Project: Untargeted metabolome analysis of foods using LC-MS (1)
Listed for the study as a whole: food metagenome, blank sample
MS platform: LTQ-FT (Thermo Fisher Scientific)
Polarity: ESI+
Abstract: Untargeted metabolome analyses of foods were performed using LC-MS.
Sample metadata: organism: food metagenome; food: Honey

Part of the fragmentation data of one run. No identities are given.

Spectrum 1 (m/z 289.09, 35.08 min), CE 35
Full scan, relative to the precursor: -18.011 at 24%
{"peaks": {"270.9959": 100, "127.0411": 31, "211.1305": 28, "280.0048": 21, "253.1115": 20, "241.0975": 10, "223.0648": 10, "235.0356": 9, "261.1463": 9, "144.9503": 6, "229.1573": 6, "197.0858": 4, "212.1756": 4, "109.0170": 4, "242.9750": 3, "225.0826": 3, "247.2825": 3}}

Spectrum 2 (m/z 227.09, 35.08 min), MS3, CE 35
{"peaks": {"154.9716": 100}}

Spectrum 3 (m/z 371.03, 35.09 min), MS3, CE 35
{"peaks": {"341.4823": 100, "281.0561": 35, "227.1039": 30, "353.3155": 19, "310.9866": 17, "326.9760": 15, "286.2912": 12}}

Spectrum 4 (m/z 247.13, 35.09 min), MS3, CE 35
{"peaks": {"229.0719": 100, "230.1573": 14, "144.0662": 12, "201.9739": 6, "201.1079": 4, "219.0483": 3}}

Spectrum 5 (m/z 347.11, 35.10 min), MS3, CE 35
{"peaks": {"329.2095": 100, "330.2528": 16, "311.1864": 10, "229.0802": 9, "283.3912": 9, "270.1112": 9, "217.1923": 6, "274.1325": 6, "215.0503": 5, "287.1368": 5, "301.2253": 5, "267.0893": 3}}

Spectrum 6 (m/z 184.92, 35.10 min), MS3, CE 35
{"peaks": {"156.9351": 100}}

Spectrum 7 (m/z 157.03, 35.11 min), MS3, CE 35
{"peaks": {"114.0618": 100, "86.0598": 55}}

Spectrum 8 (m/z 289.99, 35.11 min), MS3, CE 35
{"peaks": {"222.9168": 100}}

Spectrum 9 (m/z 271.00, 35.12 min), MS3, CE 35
{"peaks": {"211.1128": 100, "241.0318": 42, "253.1513": 42, "225.0915": 9, "235.0101": 8, "223.3789": 6, "215.1380": 5, "197.1380": 4, "159.0599": 3, "205.1416": 3}}

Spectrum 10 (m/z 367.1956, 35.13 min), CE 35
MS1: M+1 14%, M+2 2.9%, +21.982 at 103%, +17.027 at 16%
{"peaks": {"204.8126": 100, "187.0685": 89, "349.1825": 52, "333.7899": 17, "150.9889": 16, "247.0095": 14, "276.9506": 12, "286.1001": 6, "294.0484": 4, "138.8604": 4, "206.8315": 3}}

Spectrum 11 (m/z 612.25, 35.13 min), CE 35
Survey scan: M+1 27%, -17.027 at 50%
{"peaks": {"594.4383": 100, "324.9703": 66, "486.8597": 32, "595.4932": 26, "537.9879": 18, "486.2534": 17, "552.3274": 17, "432.6857": 16, "409.0698": 16, "530.9875": 16, "449.4536": 15, "586.3863": 12, "602.7205": 11, "270.7783": 11, "422.3581": 10, "437.2914": 9, "404.3823": 9, "204.1165": 9, "557.4386": 8, "549.3507": 8, "593.3055": 7, "431.2715": 7}}

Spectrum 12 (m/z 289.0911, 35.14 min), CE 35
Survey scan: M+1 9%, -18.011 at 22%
{"peaks": {"271.1943": 100, "211.0759": 30, "253.1410": 28, "126.9000": 16, "280.0063": 15, "222.9070": 11, "200.1007": 8, "144.9649": 7, "243.0488": 7, "241.0981": 6, "261.0500": 5, "272.1847": 4, "169.0553": 4, "198.9261": 4, "235.1988": 3, "163.0364": 3}}

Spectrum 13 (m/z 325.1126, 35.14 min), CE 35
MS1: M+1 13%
{"peaks": {"308.2125": 100, "290.1723": 97, "269.2175": 72, "260.1552": 44, "271.9421": 34, "239.8502": 32, "229.0942": 23, "236.2642": 23, "280.3094": 21, "270.1170": 20, "237.0212": 19, "193.9178": 18, "163.9660": 14, "253.8749": 8, "178.0509": 8, "212.1167": 7, "162.9862": 6, "241.9230": 6, "263.1814": 6, "228.2185": 5}}

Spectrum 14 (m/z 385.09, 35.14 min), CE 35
{"peaks": {"367.0919": 100, "295.0699": 49, "277.0652": 43, "325.0492": 42, "348.9619": 30, "259.1123": 16, "306.9760": 7, "264.8583": 6, "318.9989": 5, "336.8969": 4, "375.6989": 4}}

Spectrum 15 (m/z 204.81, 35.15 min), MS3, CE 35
{"peaks": {"136.1259": 100, "148.1205": 83}}

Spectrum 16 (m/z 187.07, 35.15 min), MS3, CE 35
{"peaks": {"169.1394": 100, "157.0712": 40, "159.5920": 28, "150.8044": 23, "138.8557": 6, "126.0850": 5}}

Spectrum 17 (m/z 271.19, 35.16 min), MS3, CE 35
{"peaks": {"211.1130": 100, "253.1460": 60, "241.1718": 27, "235.2888": 19, "207.1199": 17, "243.2560": 10, "209.9429": 8, "164.1728": 8, "187.3076": 5, "198.2522": 5, "124.6254": 5}}

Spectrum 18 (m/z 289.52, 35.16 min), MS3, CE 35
{"peaks": {"226.1071": 100}}

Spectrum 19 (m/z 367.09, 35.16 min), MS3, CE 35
{"peaks": {"349.0746": 100, "307.1424": 14, "337.0615": 13, "258.7943": 11, "300.8488": 10, "325.2658": 9, "277.0725": 9, "339.1741": 7, "247.2283": 5, "324.3878": 5, "331.2663": 3}}

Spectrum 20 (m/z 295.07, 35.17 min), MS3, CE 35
{"peaks": {"276.8922": 100, "265.0714": 22, "95.1940": 10, "164.7125": 6, "277.5239": 5, "205.2039": 3}}

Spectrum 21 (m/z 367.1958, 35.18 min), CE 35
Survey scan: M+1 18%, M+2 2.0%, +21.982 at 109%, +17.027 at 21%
{"peaks": {"186.9860": 100, "349.0373": 56, "151.0405": 10, "331.2515": 10, "357.9481": 8, "247.2210": 7, "358.7076": 6, "156.9878": 6, "276.1398": 5, "169.0878": 5, "139.1347": 4, "312.8303": 4, "277.1431": 4, "244.2621": 4, "345.9541": 4, "294.2019": 3, "344.2057": 3, "279.9114": 3, "295.1184": 3}}

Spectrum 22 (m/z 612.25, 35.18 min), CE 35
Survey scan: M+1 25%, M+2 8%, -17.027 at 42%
{"peaks": {"594.3882": 100, "593.6011": 70, "325.0085": 41, "486.9709": 36, "450.4119": 32, "431.2330": 27, "486.0299": 20, "584.8316": 16, "585.6075": 15, "576.1461": 14, "577.8636": 11, "494.4681": 10, "432.9833": 9, "557.9442": 9, "429.8704": 9, "448.9846": 8, "539.1677": 8, "583.6179": 8, "552.2803": 7, "498.3408": 6, "411.9147": 6, "529.4603": 6}}

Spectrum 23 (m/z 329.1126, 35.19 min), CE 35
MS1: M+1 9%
{"peaks": {"312.2021": 100, "311.0612": 56, "293.1752": 7, "283.1723": 5, "165.9897": 5, "203.0961": 4, "205.0864": 4}}

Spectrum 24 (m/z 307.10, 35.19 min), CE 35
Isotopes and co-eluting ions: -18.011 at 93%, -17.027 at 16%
{"peaks": {"289.1330": 100, "145.0226": 43, "247.0943": 17, "298.0380": 14, "181.0426": 12, "220.0706": 11, "260.9463": 11, "241.0148": 8, "126.8947": 8, "163.0104": 7, "217.0049": 7, "193.0828": 5, "290.0569": 5, "243.1959": 5, "200.0802": 4, "272.2015": 4, "183.0536": 4, "224.8369": 3, "116.9546": 3}}

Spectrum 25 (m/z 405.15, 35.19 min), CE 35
{"peaks": {"387.2635": 100, "385.1915": 32, "369.0915": 17, "388.2558": 16, "314.7362": 13, "260.9561": 7, "243.0642": 6, "360.4062": 5, "359.2318": 5, "205.0357": 4, "215.1331": 4, "301.2456": 4, "396.7188": 3, "289.3105": 3, "165.1870": 3, "383.1953": 3}}

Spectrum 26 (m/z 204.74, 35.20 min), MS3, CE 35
{"peaks": {"135.9546": 100}}

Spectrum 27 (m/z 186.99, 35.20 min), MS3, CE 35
{"peaks": {"168.9052": 100, "157.0661": 27, "151.2370": 21}}

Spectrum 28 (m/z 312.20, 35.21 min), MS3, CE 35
{"peaks": {"294.2007": 100, "130.0423": 92, "266.2123": 33, "248.1794": 32, "268.1966": 26, "284.2530": 15, "276.3000": 8, "200.1212": 5, "194.2839": 5, "251.9412": 4}}

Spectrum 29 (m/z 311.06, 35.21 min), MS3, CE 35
{"peaks": {"265.1397": 100, "165.9981": 14, "293.2258": 13, "267.3401": 7, "147.8963": 4, "216.7442": 3}}

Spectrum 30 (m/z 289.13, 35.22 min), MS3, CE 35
{"peaks": {"261.0770": 100, "211.2110": 86, "244.7631": 69, "111.6528": 57, "253.2169": 57, "271.2772": 29, "153.1643": 26, "176.9184": 22}}

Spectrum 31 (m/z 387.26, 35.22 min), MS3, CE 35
{"peaks": {"369.2036": 100, "327.2901": 52, "222.1490": 50, "285.2255": 49, "261.3083": 28, "349.1183": 18, "253.2361": 17, "370.3115": 14, "267.0988": 8}}

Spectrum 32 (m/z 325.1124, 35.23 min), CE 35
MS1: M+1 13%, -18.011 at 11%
{"peaks": {"288.8816": 100, "268.1155": 58, "269.2042": 37, "307.0965": 37, "271.0937": 28, "258.7979": 16, "162.9257": 13, "288.2489": 11, "253.1663": 10, "144.9169": 8, "240.8932": 4, "126.9369": 4, "315.9075": 3}}

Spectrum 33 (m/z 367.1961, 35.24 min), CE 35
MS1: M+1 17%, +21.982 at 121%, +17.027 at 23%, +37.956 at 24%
{"peaks": {"204.9601": 100, "187.0134": 84, "349.1424": 83, "357.9807": 20, "277.1987": 11, "306.9512": 8, "151.1425": 6, "259.0587": 5, "331.2030": 5, "157.0860": 5, "243.3081": 5, "353.8008": 4, "244.2564": 4, "247.1026": 4, "249.1865": 4, "199.0517": 3, "229.1835": 3, "322.1739": 3, "314.3434": 3, "221.1108": 3}}

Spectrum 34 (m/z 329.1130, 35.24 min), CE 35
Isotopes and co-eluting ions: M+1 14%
{"peaks": {"312.1302": 100, "311.0687": 50, "293.2308": 6, "165.9115": 5, "203.1933": 5, "205.0325": 4, "282.9208": 3}}

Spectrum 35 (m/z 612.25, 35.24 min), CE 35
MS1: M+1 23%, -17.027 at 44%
{"peaks": {"594.2415": 100, "324.8428": 92, "486.5079": 84, "595.1203": 46, "552.1713": 36, "431.0692": 34, "339.1811": 29, "270.7444": 28, "493.3290": 21, "287.0430": 18, "569.6262": 17, "570.2953": 17, "556.0833": 16, "432.7615": 16, "576.3806": 14, "409.3704": 11, "384.4170": 10, "602.8662": 9, "550.1455": 9, "548.6055": 8, "584.4871": 8, "524.6022": 8}}

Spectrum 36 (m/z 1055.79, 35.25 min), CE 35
{"peaks": {"1037.2001": 100, "1037.8999": 99, "1025.8887": 57, "1040.6510": 47, "1029.2432": 41, "1023.1249": 30, "1032.7556": 26, "1031.9333": 25, "1015.5198": 21, "1014.8267": 21, "1034.7830": 17, "1033.5360": 16, "1019.1321": 16, "1014.0361": 14, "1041.4657": 13, "999.3611": 12, "1008.6365": 12, "1011.6873": 11, "1016.6956": 10, "1003.5989": 10, "1007.9401": 10, "1002.7540": 8}}

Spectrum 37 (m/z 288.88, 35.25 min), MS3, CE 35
{"peaks": {"253.0204": 100, "271.1761": 77, "222.9303": 37, "225.2243": 27, "210.9424": 23, "198.3391": 11, "241.1629": 11, "169.0954": 10, "141.2348": 8}}

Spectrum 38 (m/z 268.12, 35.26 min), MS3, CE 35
{"peaks": {"212.0490": 100}}

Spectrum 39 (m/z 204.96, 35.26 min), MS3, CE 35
{"peaks": {"136.5180": 100, "137.1234": 89, "147.8591": 83, "169.1297": 34}}

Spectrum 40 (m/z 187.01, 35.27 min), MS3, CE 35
{"peaks": {"156.9704": 100, "169.1154": 96, "151.0088": 82, "138.6117": 28, "69.7714": 21, "109.0208": 14}}

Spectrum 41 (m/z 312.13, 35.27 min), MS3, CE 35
{"peaks": {"294.1506": 100, "130.0030": 86, "266.1958": 41, "248.0996": 19, "268.1772": 14, "276.2016": 9, "284.1638": 8, "220.1905": 7, "222.2886": 4}}

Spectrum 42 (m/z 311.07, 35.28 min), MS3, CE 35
{"peaks": {"265.1920": 100, "166.0448": 17, "293.2850": 14}}

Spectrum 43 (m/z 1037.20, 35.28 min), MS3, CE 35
{"peaks": {"985.3176": 100, "889.7618": 9, "994.6779": 8}}

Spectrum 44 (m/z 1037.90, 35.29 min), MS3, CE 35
{"peaks": {"1023.6669": 100, "1022.9257": 88, "1019.9836": 52, "1007.6382": 27}}

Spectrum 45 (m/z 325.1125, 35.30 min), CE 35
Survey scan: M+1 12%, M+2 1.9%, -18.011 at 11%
{"peaks": {"288.8957": 100, "268.1562": 53, "269.1888": 23, "307.0257": 22, "271.0062": 19, "258.9937": 13, "162.9562": 12, "253.0115": 7, "144.9070": 4, "258.2356": 4, "126.9974": 3}}

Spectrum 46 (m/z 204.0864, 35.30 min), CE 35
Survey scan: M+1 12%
{"peaks": {"167.9441": 100, "113.9479": 61, "138.0244": 31, "186.0153": 27, "155.9837": 19, "125.9754": 18, "95.9492": 11, "144.0279": 11, "149.9997": 5}}

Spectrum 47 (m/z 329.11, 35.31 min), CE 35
{"peaks": {"312.2101": 100, "311.1754": 28, "203.1659": 5, "166.0348": 4, "293.1597": 4, "275.2705": 4, "205.0302": 3}}

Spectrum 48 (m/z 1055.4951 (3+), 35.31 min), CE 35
{"peaks": {"1976.4987": 100, "1996.2802": 67, "1974.4606": 61, "1951.8903": 44, "1981.5238": 41, "1961.3646": 38, "1873.8514": 27, "1922.4250": 24, "1909.7076": 20, "1892.4680": 20, "1953.9994": 18, "1904.2577": 14, "1966.8473": 14, "1040.6025": 14, "1037.5969": 10, "1029.3564": 9, "1852.2332": 9, "1926.2616": 9, "1993.1105": 8, "1965.4850": 7, "1032.5481": 7, "1983.4733": 7}}

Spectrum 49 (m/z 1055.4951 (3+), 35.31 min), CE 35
{"peaks": {"1988.9417": 100, "1991.1005": 74, "1935.5345": 39, "1976.2404": 34, "1847.0070": 23, "1992.3873": 20, "1900.6023": 19, "1034.7188": 18, "1929.5170": 18, "1037.5990": 17, "1878.9594": 15, "1864.2382": 15, "1924.1908": 15, "1934.0048": 15, "1915.4851": 13, "1830.3070": 12, "1025.5702": 11, "1878.0568": 11, "1040.7014": 11, "1963.9987": 10, "1993.7126": 9, "1956.3776": 9}}

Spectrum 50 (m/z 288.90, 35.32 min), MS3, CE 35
{"peaks": {"271.1230": 100, "194.6586": 69, "253.0055": 55, "108.9496": 33, "191.2776": 30, "225.0557": 28, "165.2384": 28, "151.0917": 21}}

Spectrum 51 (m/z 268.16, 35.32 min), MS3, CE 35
{"peaks": {"212.1276": 100, "252.0584": 36, "129.0607": 14}}

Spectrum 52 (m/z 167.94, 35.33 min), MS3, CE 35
{"peaks": {"109.9895": 100, "150.0688": 65, "126.0050": 29, "138.0043": 22, "123.9500": 9, "126.8853": 8, "107.8396": 4, "124.7406": 4, "121.6511": 4, "98.0759": 4, "122.2689": 3}}

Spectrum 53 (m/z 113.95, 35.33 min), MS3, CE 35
{"peaks": {"95.9658": 100}}

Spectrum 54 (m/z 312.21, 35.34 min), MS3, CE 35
{"peaks": {"294.0819": 100, "129.8449": 99, "266.1990": 37, "284.3259": 27, "248.1093": 24, "276.0525": 20, "249.9636": 17, "200.3440": 6, "268.1420": 6, "251.7979": 5}}

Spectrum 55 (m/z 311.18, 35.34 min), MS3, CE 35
{"peaks": {"265.1980": 100, "166.0097": 17, "293.1537": 9, "129.8270": 4, "294.2431": 4, "120.0268": 3}}

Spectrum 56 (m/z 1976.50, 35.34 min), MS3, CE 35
{"peaks": {"1970.6433": 100, "1946.3127": 47, "1941.0359": 39, "1969.0051": 25, "1936.6919": 11, "1950.1482": 8, "1853.9663": 8, "1890.2891": 7, "1939.6335": 6, "1814.1565": 6, "1878.9297": 5, "1953.5798": 5, "1955.4797": 5, "1915.0972": 4, "1904.2522": 4, "1840.0710": 4, "1961.4407": 4, "1801.7808": 4, "1971.5364": 3, "1791.2070": 3, "1956.6428": 3, "1803.9014": 3}}

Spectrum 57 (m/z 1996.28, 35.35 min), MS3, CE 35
{"peaks": {"1951.5667": 100, "1890.6719": 71, "1980.8054": 70, "1955.2395": 27, "1960.7502": 25, "1869.4065": 24, "1989.6814": 24, "1988.3337": 24, "1986.7644": 16, "1959.5305": 15, "1932.1316": 14, "1842.2957": 14, "1859.7236": 13, "1944.9075": 13, "1994.5012": 10, "1948.7644": 9, "1967.9177": 8, "1967.1494": 7, "1981.9546": 6, "1974.6531": 6, "1884.5129": 5, "1929.9548": 5}}

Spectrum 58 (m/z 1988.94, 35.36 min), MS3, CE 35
{"peaks": {"1930.5869": 100, "1986.0974": 50, "1982.4275": 45, "1911.3943": 41, "1923.7610": 31, "1906.1233": 23, "1900.3044": 18, "1936.1357": 14, "1949.2722": 12, "1981.1345": 12, "1974.5774": 12, "1972.9246": 10, "1979.6858": 7, "1891.3491": 7, "1963.6462": 7, "1867.1050": 7, "1970.7900": 6, "1882.0251": 6, "1786.2373": 5, "1912.1655": 5, "1957.0088": 5, "1959.3577": 5}}

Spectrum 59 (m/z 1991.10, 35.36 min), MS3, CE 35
{"peaks": {"1985.4475": 100, "1970.9089": 50, "1945.9158": 23, "1904.7148": 21, "1938.7732": 18, "1975.6877": 16, "1888.6086": 15, "1962.8811": 15, "1942.1785": 13, "1977.6340": 12, "1862.6692": 11, "1931.0879": 9, "1988.5159": 9, "1979.9988": 9, "1960.2705": 9, "1903.2434": 9, "1946.7051": 8, "1806.6069": 7, "1952.6990": 6, "1803.1245": 5, "1890.6562": 5, "1927.2778": 4}}

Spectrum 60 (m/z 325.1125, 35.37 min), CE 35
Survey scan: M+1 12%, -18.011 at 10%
{"peaks": {"288.8162": 100, "268.1839": 56, "307.0129": 24, "271.0110": 22, "269.1534": 21, "258.8540": 15, "162.9261": 11, "252.9110": 9, "126.9402": 4, "216.8182": 4}}

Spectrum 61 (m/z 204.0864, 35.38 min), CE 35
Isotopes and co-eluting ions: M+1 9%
{"peaks": {"167.9207": 100, "114.0084": 50, "186.0766": 29, "137.9853": 26, "126.0150": 21, "156.0726": 18, "144.0020": 9, "150.1385": 7, "144.9758": 4, "127.0657": 4}}

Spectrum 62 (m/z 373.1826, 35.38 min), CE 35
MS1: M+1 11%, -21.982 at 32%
{"peaks": {"355.2452": 100, "283.1594": 96, "313.2718": 52, "211.2223": 34, "201.0160": 18, "195.1461": 14, "203.1521": 11, "363.9111": 5, "253.1767": 5, "183.1501": 3, "356.0801": 3}}

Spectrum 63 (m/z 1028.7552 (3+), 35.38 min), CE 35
{"peaks": {"1013.6177": 100, "1914.1207": 93, "1985.3757": 80, "1988.9320": 79, "1997.3552": 67, "1981.5885": 65, "1937.3510": 58, "1011.1732": 54, "1010.3203": 52, "1961.6320": 44, "1007.8551": 33, "1917.7164": 33, "1968.2263": 32, "1884.4100": 30, "1005.7373": 30, "1002.6409": 24, "1977.1603": 24, "1989.6796": 21, "1011.8413": 21, "1978.9965": 19, "1003.3074": 18, "1869.1381": 16}}
